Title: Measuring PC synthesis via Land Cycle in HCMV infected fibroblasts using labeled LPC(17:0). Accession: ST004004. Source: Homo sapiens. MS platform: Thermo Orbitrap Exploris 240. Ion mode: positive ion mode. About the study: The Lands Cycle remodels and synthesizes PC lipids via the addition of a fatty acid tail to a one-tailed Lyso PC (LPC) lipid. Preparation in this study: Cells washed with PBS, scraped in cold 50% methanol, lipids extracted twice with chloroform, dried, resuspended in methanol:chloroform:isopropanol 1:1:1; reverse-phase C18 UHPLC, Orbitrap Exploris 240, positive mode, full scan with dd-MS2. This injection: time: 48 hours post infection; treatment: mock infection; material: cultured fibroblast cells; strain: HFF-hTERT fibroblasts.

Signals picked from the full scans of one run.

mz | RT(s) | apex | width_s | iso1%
780.5380 | 388 | 1.1e5 | 16 | 48
568.4570 | 388 | 8.4e4 | 4 | -
706.5377 | 388 | 4.9e4 | 8 | -
1026.6922 | 389 | 5.6e5 | 4 | 59
1048.6743 | 389 | 4.4e5 | 4 | 61
723.5406 | 389 | 4.3e5 | 10 | 48
366.3730 | 389 | 4.2e5 | 7 | 28
919.5303 | 389 | 2.2e5 | 4 | 60
893.5110 | 389 | 1.1e5 | 7 | 59
941.5116 | 389 | 5.9e4 | 3 | -
828.5742 | 389 | 5.1e4 | 7 | -
914.5739 | 390 | 3.2e5 | 5 | 60
683.5376 | 390 | 1.6e5 | 9 | -
695.5377 | 390 | 1.4e5 | 13 | 41
801.5519 | 390 | 1.4e5 | 3 | 75
637.5187 | 390 | 1.3e5 | 5 | -
662.4753 | 390 | 7.9e4 | 7 | -
1243.7888 | 390 | 7.7e4 | 4 | 101
1265.7708 | 390 | 7.6e4 | 3 | -
562.5191 | 390 | 7.3e4 | 3 | -
751.5670 | 390 | 7.2e4 | 25 | -
534.4517 | 390 | 6.6e4 | 19 | -
460.3058 | 390 | 5.2e4 | 38 | -
884.6054 | 391 | 4.8e5 | 5 | 62
702.5063 | 391 | 4.4e5 | 16 | 49
895.6049 | 391 | 2.9e5 | 4 | 45
691.5099 | 391 | 2.7e5 | 14 | 25
618.5501 | 391 | 1.6e5 | 4 | 40
985.4987 | 391 | 1.4e5 | 5 | 61
240.2685 | 391 | 1.2e5 | 5 | -
506.4051 | 391 | 1.1e5 | 4 | -
634.4804 | 391 | 9.1e4 | 11 | 40
738.5639 | 391 | 7.4e4 | 7 | -
734.4962 | 391 | 7.2e4 | 17 | -
590.4989 | 391 | 7.0e4 | 5 | -
755.5951 | 391 | 6.8e4 | 7 | -
463.3781 | 391 | 3.0e5 | 5 | 29
900.5609 | 391 | 1.7e5 | 5 | 84
849.5474 | 391 | 1.7e5 | 7 | 49
924.2684 | 391 | 1.6e5 | 3 | -
445.3675 | 391 | 1.4e5 | 6 | 48
520.4208 | 391 | 1.4e5 | 6 | -
974.6678 | 391 | 1.2e5 | 4 | 71
926.2666 | 391 | 1.0e5 | 4 | -
979.4813 | 391 | 8.5e4 | 6 | -
791.5528 | 391 | 7.2e4 | 4 | -
791.5277 | 391 | 6.7e4 | 11 | -
480.4047 | 391 | 6.3e4 | 4 | -
1002.4889 | 391 | 4.9e4 | 3 | -
763.5475 | 392 | 3.0e5 | 5 | 50
807.5113 | 392 | 1.9e5 | 5 | 71
640.5871 | 392 | 1.2e5 | 6 | -
536.5036 | 392 | 1.1e5 | 5 | -
604.5145 | 392 | 1.1e5 | 5 | -
745.5371 | 392 | 1.1e5 | 4 | -
700.4887 | 392 | 9.8e4 | 16 | 43
419.2428 | 392 | 7.5e4 | 77 | -
420.2188 | 392 | 6.2e4 | 24 | -
1277.7703 | 392 | 6.0e4 | 3 | -
780.5740 | 393 | 3.6e5 | 5 | 55
327.2892 | 393 | 1.9e5 | 6 | 19
699.5407 | 393 | 1.2e5 | 11 | 55
684.5411 | 393 | 7.1e4 | 7 | -
824.5789 | 393 | 4.9e4 | 12 | -
601.5187 | 394 | 6.5e5 | 5 | 42
861.5484 | 394 | 4.1e5 | 4 | 62
905.5109 | 394 | 2.8e5 | 5 | 54
823.5450 | 394 | 2.4e5 | 5 | -
806.5533 | 394 | 1.6e5 | 12 | 43
845.5272 | 394 | 9.7e4 | 7 | 49
738.6237 | 394 | 9.4e4 | 6 | -
830.5899 | 394 | 8.9e4 | 5 | -
835.5454 | 394 | 7.2e4 | 5 | -
365.3049 | 394 | 6.7e4 | 8 | -
721.5852 | 394 | 5.8e4 | 6 | -
454.3737 | 394 | 5.1e4 | 15 | -
708.5533 | 394 | 5.0e4 | 9 | -
854.5739 | 395 | 5.3e5 | 6 | 54
837.5474 | 395 | 3.4e5 | 5 | 44
881.5113 | 395 | 2.3e5 | 5 | 45
548.5036 | 395 | 2.2e5 | 4 | 39
818.5896 | 395 | 1.8e5 | 7 | 41
741.5511 | 395 | 1.4e5 | 7 | 35
470.3685 | 395 | 1.0e5 | 4 | -
582.5500 | 395 | 6.8e4 | 4 | -
663.4535 | 395 | 5.9e4 | 25 | 65
921.5449 | 396 | 2.6e5 | 5 | 61
469.3651 | 396 | 1.9e5 | 4 | -
943.5271 | 396 | 1.0e5 | 5 | -
899.5633 | 396 | 9.1e4 | 4 | -
401.2793 | 396 | 7.6e4 | 5 | -
453.2247 | 396 | 6.9e4 | 69 | -
916.5894 | 396 | 4.1e5 | 4 | 58
711.5405 | 396 | 3.9e5 | 8 | 41
639.5343 | 396 | 1.7e5 | 4 | 51
802.5948 | 396 | 1.6e5 | 21 | 50
528.4037 | 396 | 1.2e5 | 12 | 42
718.5282 | 396 | 1.1e5 | 13 | -
767.5950 | 396 | 6.1e4 | 22 | -
795.5560 | 396 | 5.8e4 | 7 | -
562.5192 | 397 | 1.8e5 | 5 | 50
512.5036 | 397 | 1.7e5 | 9 | 37
738.5485 | 397 | 1.6e5 | 3 | -
1209.7823 | 397 | 9.6e4 | 4 | -
779.5273 | 397 | 6.1e4 | 6 | -
564.5065 | 397 | 5.2e4 | 3 | -
506.4050 | 398 | 9.5e4 | 3 | -
841.5689 | 398 | 7.4e4 | 7 | -
794.4914 | 398 | 6.8e4 | 8 | -
514.3947 | 398 | 4.9e4 | 7 | -
709.5531 | 399 | 5.2e5 | 14 | 47
770.4931 | 399 | 1.6e5 | 18 | -
773.5297 | 399 | 1.6e5 | 4 | -
768.5741 | 399 | 9.3e4 | 3 | -
660.4889 | 399 | 8.1e4 | 11 | -
751.5474 | 399 | 8.1e4 | 4 | -
732.5537 | 399 | 6.9e4 | 11 | -
833.5267 | 399 | 6.1e4 | 4 | -
712.4904 | 399 | 6.0e4 | 3 | -
357.0128 | 400 | 4.0e5 | 4 | 18
863.5629 | 400 | 3.6e5 | 9 | 45
907.5267 | 400 | 3.0e5 | 7 | 44
726.5042 | 400 | 2.4e5 | 17 | -
811.5451 | 400 | 1.9e5 | 6 | -
489.1460 | 400 | 1.7e5 | 3 | -
806.5894 | 400 | 1.5e5 | 5 | 43
753.5424 | 400 | 1.5e5 | 22 | -
688.4907 | 400 | 1.4e5 | 10 | 46
760.5114 | 400 | 1.0e5 | 17 | -
225.0429 | 400 | 9.3e4 | 4 | -
886.6217 | 400 | 9.1e4 | 4 | -
354.3730 | 400 | 7.1e4 | 3 | -
1257.7794 | 400 | 6.4e4 | 5 | -
789.5629 | 400 | 5.5e4 | 6 | -
734.5562 | 400 | 5.2e4 | 10 | -
603.5344 | 401 | 6.6e5 | 10 | 41
373.0441 | 401 | 6.3e5 | 4 | 27
638.6555 | 401 | 4.2e5 | 4 | 30
401.0754 | 401 | 3.1e5 | 4 | -
324.9864 | 401 | 1.9e5 | 4 | -
342.9971 | 401 | 1.8e5 | 3 | -
565.5187 | 401 | 1.5e5 | 4 | -
371.0647 | 401 | 1.5e5 | 4 | -
1235.7994 | 401 | 1.3e5 | 7 | 84
466.1401 | 401 | 1.2e5 | 3 | -
766.5586 | 401 | 1.1e5 | 4 | -
433.0825 | 401 | 1.0e5 | 3 | -
624.6396 | 401 | 1.0e5 | 5 | -
847.5287 | 401 | 8.6e4 | 9 | -
842.5732 | 401 | 8.3e4 | 5 | -
282.2791 | 401 | 8.2e4 | 10 | -
710.4724 | 401 | 6.0e4 | 6 | -
748.5114 | 401 | 3.4e5 | 21 | 63
933.5459 | 401 | 1.7e5 | 3 | 75
447.3468 | 401 | 1.7e5 | 24 | 32
771.5135 | 401 | 1.4e5 | 4 | -
698.6285 | 401 | 9.1e4 | 6 | -
720.5533 | 401 | 7.4e4 | 7 | -
765.5816 | 401 | 6.5e4 | 11 | -
506.4335 | 401 | 6.2e4 | 4 | -
469.3288 | 401 | 5.1e4 | 12 | -
928.5892 | 402 | 3.6e5 | 5 | 52
651.5343 | 402 | 1.5e5 | 4 | -
553.3893 | 402 | 1.2e5 | 6 | -
592.5143 | 402 | 1.1e5 | 4 | -
508.4207 | 402 | 9.3e4 | 5 | -
471.2140 | 402 | 9.2e4 | 85 | -
792.4752 | 402 | 6.9e4 | 12 | -
876.6386 | 403 | 2.6e5 | 3 | 49
632.5276 | 403 | 2.4e5 | 4 | -
779.5408 | 403 | 1.5e5 | 7 | -
810.5252 | 403 | 1.4e5 | 5 | 60
727.5072 | 403 | 1.3e5 | 13 | -
638.4986 | 403 | 7.9e4 | 7 | -
498.3999 | 403 | 7.8e4 | 53 | -
832.5074 | 403 | 7.0e4 | 6 | -
737.5560 | 404 | 4.5e5 | 9 | 46
721.4602 | 404 | 3.0e5 | 5 | -
676.4905 | 404 | 2.5e5 | 7 | -
988.6837 | 404 | 2.4e5 | 4 | 34
898.6221 | 404 | 2.3e5 | 6 | -
999.5139 | 404 | 2.2e5 | 4 | -
914.5772 | 404 | 1.5e5 | 7 | -
794.5894 | 404 | 1.4e5 | 6 | -
661.5272 | 404 | 1.2e5 | 3 | -
751.5090 | 404 | 1.0e5 | 4 | -
548.4672 | 404 | 9.5e4 | 14 | -
550.3527 | 404 | 9.2e4 | 22 | -
993.4953 | 404 | 8.9e4 | 8 | -
341.3049 | 404 | 8.3e4 | 10 | -
828.5616 | 404 | 7.4e4 | 6 | -
409.1622 | 404 | 6.3e4 | 11 | -
721.5850 | 405 | 3.7e5 | 7 | 55
750.5632 | 405 | 2.6e5 | 11 | 44
844.5084 | 405 | 2.0e5 | 10 | 75
513.4148 | 405 | 1.9e5 | 8 | -
799.5450 | 405 | 1.7e5 | 7 | -
779.5576 | 405 | 1.3e5 | 6 | -
425.1741 | 405 | 8.8e4 | 21 | -
1052.7080 | 405 | 4.9e5 | 5 | 82
1074.6905 | 405 | 3.3e5 | 5 | 73
537.4033 | 405 | 2.0e5 | 12 | -
830.5733 | 405 | 1.9e5 | 4 | -
820.5686 | 405 | 1.5e5 | 9 | -
762.5052 | 405 | 1.4e5 | 7 | -
777.5632 | 405 | 1.3e5 | 5 | -
987.5143 | 405 | 9.9e4 | 4 | -
625.2357 | 405 | 8.3e4 | 10 | -
277.1797 | 405 | 7.5e4 | 11 | -
919.5264 | 406 | 5.4e5 | 6 | 62
697.5533 | 406 | 4.9e5 | 12 | 56
682.5608 | 406 | 3.9e5 | 4 | 56
341.2685 | 406 | 3.2e5 | 10 | -
612.5192 | 406 | 2.8e5 | 10 | -
829.5695 | 406 | 2.2e5 | 4 | -
557.4522 | 406 | 2.1e5 | 9 | -
750.5049 | 406 | 2.1e5 | 12 | -
790.5945 | 406 | 1.4e5 | 12 | -
952.6825 | 406 | 1.3e5 | 5 | -
520.5086 | 406 | 1.2e5 | 4 | -
713.5554 | 406 | 9.8e4 | 5 | -
895.5264 | 407 | 3.4e5 | 6 | 63
804.5517 | 407 | 3.3e5 | 11 | -
1261.8149 | 407 | 3.2e5 | 4 | 67
976.6830 | 407 | 2.7e5 | 3 | 49
768.5629 | 407 | 2.7e5 | 10 | -
902.5775 | 407 | 2.5e5 | 6 | -
823.0431 | 407 | 2.4e5 | 4 | -
596.5657 | 407 | 2.3e5 | 6 | -
782.5319 | 407 | 1.6e5 | 6 | -
1283.7957 | 407 | 1.5e5 | 4 | -
822.5419 | 407 | 1.4e5 | 5 | -
759.5689 | 407 | 1.3e5 | 9 | -
763.5619 | 407 | 1.1e5 | 12 | -
813.5460 | 407 | 1.0e5 | 3 | -
586.4520 | 407 | 1.0e5 | 6 | -
714.5054 | 408 | 2.3e5 | 19 | 45
771.5488 | 408 | 1.4e5 | 10 | -
442.2280 | 408 | 1.4e5 | 49 | -
736.5848 | 408 | 1.1e5 | 4 | -
767.5412 | 408 | 1.0e5 | 10 | -
766.5233 | 408 | 9.1e4 | 5 | -
748.5454 | 408 | 8.3e4 | 7 | -
741.5303 | 409 | 4.7e5 | 8 | -
935.5601 | 409 | 3.8e5 | 4 | 31
726.0581 | 409 | 3.7e5 | 7 | -
930.6046 | 409 | 3.7e5 | 5 | 72
855.5130 | 409 | 1.8e5 | 11 | -
728.5748 | 409 | 1.7e5 | 7 | -
653.5498 | 409 | 1.6e5 | 4 | -
733.5849 | 409 | 1.5e5 | 7 | -
775.5294 | 409 | 1.4e5 | 19 | -
786.5152 | 409 | 1.2e5 | 10 | -
711.5583 | 409 | 1.2e5 | 6 | -
676.5266 | 409 | 1.0e5 | 12 | -
551.3706 | 410 | 5.0e5 | 10 | 36
776.5791 | 410 | 4.8e5 | 8 | 58
861.5302 | 410 | 3.4e5 | 5 | 43
805.5560 | 410 | 2.5e5 | 11 | -
793.5698 | 410 | 2.3e5 | 5 | 61
919.6085 | 410 | 1.9e5 | 16 | -
810.5338 | 410 | 1.9e5 | 9 | -
464.2641 | 410 | 1.7e5 | 15 | -
804.5144 | 410 | 1.7e5 | 6 | -
743.5861 | 410 | 1.5e5 | 7 | -
789.5757 | 410 | 1.2e5 | 7 | -
787.5262 | 410 | 4.1e5 | 7 | 39
923.5601 | 410 | 2.1e5 | 7 | -
544.4569 | 410 | 1.5e5 | 12 | -
582.5499 | 410 | 1.3e5 | 6 | -
760.5844 | 410 | 1.2e5 | 14 | -
536.1652 | 410 | 1.1e5 | 19 | -
808.5685 | 411 | 5.1e5 | 16 | 48
724.4880 | 411 | 3.2e5 | 7 | -
664.5270 | 411 | 2.7e5 | 16 | -
699.2544 | 411 | 1.4e5 | 7 | -
616.4624 | 411 | 1.4e5 | 6 | -
760.4872 | 411 | 1.3e5 | 6 | -
761.2181 | 411 | 1.2e5 | 18 | -
810.6000 | 411 | 1.2e5 | 9 | -
820.6048 | 411 | 8.6e4 | 9 | -
779.5387 | 411 | 8.0e4 | 6 | -
783.5143 | 412 | 3.2e5 | 9 | -
738.5058 | 412 | 3.1e5 | 7 | 46
510.4878 | 412 | 2.8e5 | 3 | -
651.5666 | 412 | 2.4e5 | 7 | -
828.4723 | 412 | 1.0e5 | 10 | -
785.5120 | 413 | 4.1e5 | 14 | -
1249.8141 | 413 | 2.6e5 | 5 | -
721.5507 | 413 | 2.6e5 | 20 | -
423.3809 | 413 | 2.1e5 | 4 | -
802.5349 | 413 | 1.2e5 | 10 | -
808.5470 | 413 | 1.2e5 | 4 | -
471.2141 | 413 | 8.1e4 | 7 | -
793.5564 | 414 | 2.9e5 | 11 | -
806.4904 | 414 | 2.9e5 | 10 | 47
579.5345 | 414 | 1.8e5 | 4 | -
504.4046 | 414 | 1.5e5 | 11 | -
660.4888 | 414 | 1.1e5 | 5 | -
813.5737 | 414 | 1.0e5 | 4 | -
749.5151 | 414 | 9.6e4 | 6 | -
785.5288 | 414 | 2.8e5 | 6 | -
859.5271 | 414 | 2.1e5 | 17 | -
780.5736 | 414 | 2.0e5 | 5 | -
808.5072 | 414 | 1.6e5 | 10 | -
856.5895 | 414 | 1.6e5 | 4 | -
764.5779 | 414 | 1.5e5 | 8 | -
725.4910 | 414 | 1.3e5 | 4 | -
617.5501 | 415 | 5.6e5 | 7 | -
1054.7236 | 415 | 4.6e5 | 4 | 67
877.5787 | 415 | 4.1e5 | 7 | 62
668.5819 | 415 | 3.7e5 | 7 | 65
1076.7061 | 415 | 2.9e5 | 4 | 80
613.5145 | 415 | 2.8e5 | 8 | 47
921.5420 | 415 | 2.2e5 | 5 | 56
1159.9288 | 415 | 1.4e5 | 4 | -
812.5870 | 415 | 1.3e5 | 5 | -
763.5462 | 415 | 8.6e4 | 4 | -
644.5728 | 415 | 8.3e4 | 5 | -
824.5419 | 416 | 3.5e5 | 16 | 51
751.5718 | 416 | 2.9e5 | 9 | -
819.5846 | 416 | 2.8e5 | 5 | 48
569.4772 | 416 | 2.0e5 | 7 | -
796.5075 | 416 | 1.6e5 | 11 | -
832.5067 | 416 | 1.2e5 | 11 | -
702.5873 | 417 | 4.7e5 | 4 | -
918.6052 | 417 | 3.3e5 | 4 | -
834.5841 | 417 | 3.3e5 | 18 | -
858.5240 | 417 | 3.2e5 | 10 | -
453.3936 | 417 | 2.6e5 | 12 | -
368.3887 | 417 | 2.3e5 | 7 | -
798.5034 | 417 | 2.1e5 | 7 | -
924.5638 | 417 | 1.7e5 | 5 | -
612.1808 | 417 | 1.7e5 | 15 | -
790.5460 | 417 | 1.5e5 | 12 | -
804.6105 | 417 | 1.1e5 | 8 | -
385.3464 | 418 | 4.5e5 | 5 | -
449.3963 | 418 | 4.0e5 | 4 | -
820.5065 | 418 | 3.9e5 | 18 | -
810.5241 | 418 | 3.5e5 | 16 | 50
734.5697 | 418 | 2.9e5 | 6 | -
427.4145 | 418 | 2.5e5 | 3 | -
766.5947 | 418 | 1.9e5 | 9 | -
782.5295 | 418 | 1.8e5 | 4 | -
846.5229 | 418 | 1.8e5 | 9 | -
687.1994 | 418 | 1.3e5 | 7 | -
630.4783 | 418 | 1.1e5 | 6 | -
803.5389 | 418 | 8.3e4 | 7 | -
712.4879 | 419 | 4.6e5 | 6 | -
830.5677 | 419 | 1.6e5 | 8 | -
786.5872 | 419 | 1.3e5 | 10 | -
677.5820 | 419 | 6.1e5 | 8 | 44
844.5868 | 419 | 2.4e5 | 5 | -
735.6001 | 419 | 2.3e5 | 10 | -
835.5274 | 419 | 1.9e5 | 10 | -
774.5872 | 419 | 1.2e5 | 7 | -
540.5345 | 419 | 9.1e4 | 7 | -
736.5842 | 420 | 5.5e5 | 7 | -
693.6131 | 420 | 3.4e5 | 9 | 50
530.4201 | 420 | 3.0e5 | 9 | -
795.5583 | 420 | 2.8e5 | 11 | -
990.6991 | 420 | 2.7e5 | 3 | 40
912.6376 | 420 | 1.7e5 | 5 | -
698.6286 | 420 | 1.5e5 | 10 | -
799.5068 | 420 | 1.0e5 | 6 | -
1194.8170 | 421 | 5.8e5 | 5 | 62
1488.8918 | 421 | 2.1e5 | 4 | -
676.5267 | 421 | 1.4e5 | 4 | -
1466.9084 | 422 | 4.2e5 | 5 | 75
534.5241 | 422 | 4.1e5 | 3 | -
662.4998 | 422 | 3.0e5 | 8 | 51
826.5578 | 423 | 4.6e5 | 6 | -
812.6025 | 423 | 3.7e5 | 14 | -
759.5627 | 423 | 3.4e5 | 5 | -
843.5843 | 423 | 3.2e5 | 7 | -
774.5266 | 423 | 3.0e5 | 8 | -
377.2152 | 423 | 2.7e5 | 17 | -
813.5739 | 423 | 2.2e5 | 5 | -
909.5421 | 423 | 1.9e5 | 5 | -
736.6038 | 423 | 1.5e5 | 7 | -
731.5862 | 423 | 1.4e5 | 10 | -
835.5868 | 423 | 1.4e5 | 20 | -
774.6003 | 423 | 1.3e5 | 7 | -
801.5452 | 423 | 5.1e5 | 6 | -
800.5433 | 423 | 5.0e5 | 9 | -
1259.7963 | 423 | 4.0e5 | 4 | 61
827.5596 | 423 | 3.9e5 | 6 | -
512.5034 | 423 | 3.8e5 | 5 | -
760.5843 | 423 | 2.8e5 | 7 | -
724.5269 | 423 | 2.2e5 | 7 | -
891.6783 | 423 | 2.0e5 | 3 | -
422.2172 | 423 | 1.9e5 | 9 | -
419.2621 | 423 | 1.5e5 | 25 | -
826.5427 | 423 | 1.5e5 | 11 | -
528.4104 | 423 | 1.5e5 | 19 | -
691.5460 | 423 | 1.2e5 | 10 | -
596.5655 | 424 | 6.4e5 | 5 | 49
822.5244 | 424 | 5.5e5 | 14 | 63
209.1172 | 424 | 5.5e5 | 22 | -
496.3613 | 424 | 4.6e5 | 5 | -
